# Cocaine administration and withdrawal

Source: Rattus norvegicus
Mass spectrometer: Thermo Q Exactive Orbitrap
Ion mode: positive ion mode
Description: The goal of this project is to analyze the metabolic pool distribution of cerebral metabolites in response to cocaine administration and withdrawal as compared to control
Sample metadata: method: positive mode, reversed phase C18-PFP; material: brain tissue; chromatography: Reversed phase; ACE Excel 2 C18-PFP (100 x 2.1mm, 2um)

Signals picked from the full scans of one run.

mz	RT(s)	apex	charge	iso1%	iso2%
862.3	288	5.6e4	-	-	-
934.0	289	9.6e4	1	88	-
973.1	289	8.5e4	-	-	-
940.6	289	8.4e4	-	-	-
967.1	289	7.8e4	-	-	-
911.5	289	7.7e4	-	-	-
910.5	289	7.7e4	-	-	-
873.1	289	5.3e4	-	-	-
782.7	289	2.5e4	-	-	-
127.2	289	2.5e4	-	-	-
930.4	290	7.9e4	-	-	-
944.7	290	7.4e4	-	-	-
195.3	290	6.9e4	-	-	-
948.7	290	6.7e4	-	-	-
856.0	290	6.6e4	-	-	-
980.5	290	9.1e4	-	-	-
960.8	290	7.4e4	-	-	-
875.8	290	7.1e4	-	-	-
870.1	290	6.2e4	-	-	-
219.1	290	3.9e4	-	-	-
797.3	290	7.2e4	-	-	-
944.0	290	6.4e4	-	-	-
987.3	290	5.6e4	-	-	-
866.7	290	4.4e4	-	-	-
832.5	290	2.3e4	-	-	-
917.6	291	6.6e4	-	-	-
772.2	291	5.9e4	-	-	-
955.2	291	5.2e4	-	-	-
206.3	291	3.8e4	-	-	-
941.4	291	3.7e4	-	-	-
860.0	291	3.6e4	-	-	-
498.1	291	2.6e4	-	-	-
830.6	291	3.6e4	-	-	-
776.1	291	2.4e4	-	-	-
740.2	291	2.1e4	-	-	-
992.6	292	8.3e4	-	-	-
781.1	292	6.8e4	-	-	-
816.4	292	5.1e4	-	-	-
868.9	292	3.7e4	-	-	-
845.7	292	3.0e4	-	-	-
